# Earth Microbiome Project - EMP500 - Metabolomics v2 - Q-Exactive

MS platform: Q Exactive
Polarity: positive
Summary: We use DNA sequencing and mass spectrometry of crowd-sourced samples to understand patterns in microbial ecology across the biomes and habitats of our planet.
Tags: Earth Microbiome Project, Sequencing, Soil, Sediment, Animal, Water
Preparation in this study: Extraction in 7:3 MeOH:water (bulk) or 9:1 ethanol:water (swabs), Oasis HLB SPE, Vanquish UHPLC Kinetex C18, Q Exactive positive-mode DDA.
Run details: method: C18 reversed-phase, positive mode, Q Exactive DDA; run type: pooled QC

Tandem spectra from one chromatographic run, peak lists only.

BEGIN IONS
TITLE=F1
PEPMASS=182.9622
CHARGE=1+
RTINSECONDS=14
162.994 100
134.999 82
153.009 59
172.978 13
144.983 10
116.988 9
105.003 3
END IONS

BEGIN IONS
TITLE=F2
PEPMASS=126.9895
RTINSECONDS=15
105.003 100
84.960 96
100.024 89
85.963 40
118.035 38
123.014 29
86.993 24
56.965 22
116.972 20
102.970 20
57.935 15
120.981 14
103.974 12
82.014 11
END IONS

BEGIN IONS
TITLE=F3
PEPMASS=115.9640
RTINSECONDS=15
74.931 100
70.065 52
74.937 19
92.948 11
115.964 6
56.965 6
72.028 3
END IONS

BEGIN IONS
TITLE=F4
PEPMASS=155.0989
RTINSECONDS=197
113.964 100
131.974 57
72.937 54
90.948 33
108.958 7
95.049 3
END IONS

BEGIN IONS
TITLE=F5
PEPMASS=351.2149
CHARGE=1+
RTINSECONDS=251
351.214 100
90.977 16
265.107 7
106.132 6
119.966 6
63.968 5
END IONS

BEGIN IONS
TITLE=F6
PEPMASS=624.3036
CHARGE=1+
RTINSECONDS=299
465.282 100
501.259 22
537.235 21
624.306 18
486.379 14
522.358 12
206.792 7
338.017 7
379.417 6
316.876 6
78.927 5
END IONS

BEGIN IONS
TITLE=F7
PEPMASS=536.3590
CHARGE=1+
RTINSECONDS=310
449.287 100
536.352 18
433.293 16
184.073 7
477.279 7
169.864 4
337.774 4
160.844 4
358.818 4
99.876 4
END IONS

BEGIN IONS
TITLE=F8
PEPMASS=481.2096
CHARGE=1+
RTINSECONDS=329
409.256 100
445.234 12
481.208 11
255.092 4
133.061 4
87.069 4
END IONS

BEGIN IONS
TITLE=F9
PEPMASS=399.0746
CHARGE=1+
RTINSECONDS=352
197.012 100
149.060 92
399.075 76
267.054 37
215.023 32
105.034 25
371.080 24
179.002 21
285.065 7
64.978 6
109.101 5
269.033 4
352.795 4
223.028 4
END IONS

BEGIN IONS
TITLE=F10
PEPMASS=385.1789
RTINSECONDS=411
385.178 100
331.225 28
349.234 22
78.039 5
151.045 5
76.967 5
END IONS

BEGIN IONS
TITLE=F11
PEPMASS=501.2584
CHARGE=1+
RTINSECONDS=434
501.260 100
215.044 35
445.199 16
399.191 16
427.185 12
371.123 10
401.206 9
343.128 8
286.910 8
295.364 7
158.982 7
END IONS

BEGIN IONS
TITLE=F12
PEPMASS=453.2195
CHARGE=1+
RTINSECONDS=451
453.221 100
62.982 72
317.207 15
377.201 13
337.369 7
298.802 6
57.070 6
70.923 5
63.907 5
END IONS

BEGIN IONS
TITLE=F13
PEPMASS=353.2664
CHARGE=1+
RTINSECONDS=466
353.266 100
80.948 12
90.977 11
232.738 6
215.084 6
168.191 5
79.071 5
63.083 5
71.960 5
END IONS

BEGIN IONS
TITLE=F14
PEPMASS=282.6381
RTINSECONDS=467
252.126 100
241.123 43
243.120 28
222.116 26
231.120 18
229.123 12
242.130 10
253.129 9
234.114 7
223.120 6
227.107 5
226.100 5
264.125 4
259.133 4
END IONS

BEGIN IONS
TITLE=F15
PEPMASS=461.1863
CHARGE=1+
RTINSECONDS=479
325.211 100
90.977 17
119.086 10
184.058 7
290.199 7
304.160 6
198.162 6
138.946 6
142.046 6
END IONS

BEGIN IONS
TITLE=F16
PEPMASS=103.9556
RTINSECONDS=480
62.929 100
58.066 15
60.081 9
END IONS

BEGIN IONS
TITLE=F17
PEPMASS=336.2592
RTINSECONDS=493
336.259 100
64.978 57
200.953 7
173.910 6
304.194 6
255.921 6
87.036 5
130.171 5
END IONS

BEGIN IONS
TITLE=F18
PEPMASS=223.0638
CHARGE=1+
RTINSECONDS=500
223.064 100
95.329 24
115.232 22
141.105 21
79.571 17
55.055 17
57.123 16
58.256 16
END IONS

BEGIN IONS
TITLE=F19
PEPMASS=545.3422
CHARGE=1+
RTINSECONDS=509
545.341 100
233.076 84
289.102 28
215.065 13
313.273 13
57.070 8
307.112 7
301.209 5
509.691 4
85.101 4
67.054 4
53.966 3
END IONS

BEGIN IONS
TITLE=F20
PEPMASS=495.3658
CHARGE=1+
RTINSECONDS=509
495.365 100
183.099 14
313.273 12
489.752 5
95.086 4
190.956 4
230.135 4
102.103 4
END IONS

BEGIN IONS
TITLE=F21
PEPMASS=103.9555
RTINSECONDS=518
62.929 100
58.066 8
60.081 6
END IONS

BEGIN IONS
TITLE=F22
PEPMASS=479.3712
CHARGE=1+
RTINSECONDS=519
223.130 100
479.374 13
296.328 7
89.068 6
249.957 6
376.846 6
315.954 6
62.905 6
147.887 6
END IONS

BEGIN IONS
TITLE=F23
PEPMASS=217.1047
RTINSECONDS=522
80.948 100
217.104 73
90.977 32
140.880 5
END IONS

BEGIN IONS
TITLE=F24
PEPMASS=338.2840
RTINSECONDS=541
338.284 100
64.978 8
325.329 6
66.084 5
END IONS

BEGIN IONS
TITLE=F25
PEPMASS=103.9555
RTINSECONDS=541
62.929 100
58.066 7
60.081 5
END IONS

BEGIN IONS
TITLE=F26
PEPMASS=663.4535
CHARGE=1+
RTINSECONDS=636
495.266 100
439.203 65
383.141 44
551.328 39
57.070 31
327.078 28
607.390 17
496.271 3
END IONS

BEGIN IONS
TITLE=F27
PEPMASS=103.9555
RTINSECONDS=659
62.929 100
91.865 5
60.965 4
END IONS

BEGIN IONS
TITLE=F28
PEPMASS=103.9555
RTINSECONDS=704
62.929 100
END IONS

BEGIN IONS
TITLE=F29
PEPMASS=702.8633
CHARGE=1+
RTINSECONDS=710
226.951 100
158.964 57
90.977 49
362.927 13
294.938 4
END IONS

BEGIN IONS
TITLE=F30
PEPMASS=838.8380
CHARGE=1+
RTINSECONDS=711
226.952 100
158.964 53
90.977 38
362.926 17
430.914 9
294.939 6
569.461 3
789.925 3
404.655 3
482.989 3
389.799 3
END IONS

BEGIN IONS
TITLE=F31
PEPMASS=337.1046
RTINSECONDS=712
337.105 100
64.978 90
200.952 12
END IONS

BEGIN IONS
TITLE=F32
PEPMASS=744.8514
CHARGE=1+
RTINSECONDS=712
200.952 100
64.978 44
336.927 28
404.912 6
158.965 5
90.977 5
226.952 4
654.989 4
123.884 4
594.411 4
522.465 3
106.922 3
END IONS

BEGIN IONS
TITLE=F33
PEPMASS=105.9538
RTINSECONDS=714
97.008 100
64.928 71
78.997 14
99.003 9
60.987 6
END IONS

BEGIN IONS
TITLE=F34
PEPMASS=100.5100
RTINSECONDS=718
59.931 100
72.937 38
57.935 35
89.002 26
90.948 21
75.946 15
98.007 14
93.956 13
58.943 13
59.061 7
END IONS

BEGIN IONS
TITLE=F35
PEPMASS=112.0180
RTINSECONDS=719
70.942 100
88.952 58
89.002 53
98.007 27
106.963 15
88.004 6
71.941 5
END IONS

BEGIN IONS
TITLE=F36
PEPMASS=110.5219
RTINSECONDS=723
87.004 100
77.999 16
88.004 10
96.009 6
72.937 6
90.948 4
97.010 4
END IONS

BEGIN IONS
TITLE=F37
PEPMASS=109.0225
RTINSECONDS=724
67.935 100
87.004 58
86.007 50
72.937 9
90.948 8
77.999 7
96.009 6
85.946 6
77.001 6
68.943 5
95.012 4
103.956 4
END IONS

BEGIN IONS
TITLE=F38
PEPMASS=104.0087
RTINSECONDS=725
97.008 100
62.930 33
78.997 15
99.003 8
60.987 5
END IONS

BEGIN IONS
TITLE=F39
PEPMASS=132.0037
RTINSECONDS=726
72.937 100
113.964 62
90.948 62
122.019 55
88.004 33
62.930 28
99.003 27
121.966 23
97.009 22
108.958 16
90.903 16
89.002 15
98.007 8
115.964 6
END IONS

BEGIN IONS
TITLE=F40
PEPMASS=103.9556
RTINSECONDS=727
97.008 100
62.929 30
78.997 16
99.003 7
60.987 6
END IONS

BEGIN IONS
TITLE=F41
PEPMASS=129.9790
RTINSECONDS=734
87.004 100
97.008 35
88.953 31
113.964 25
70.942 17
125.961 13
96.009 12
107.950 12
111.968 11
120.024 10
71.930 8
129.979 8
77.999 7
106.963 7
END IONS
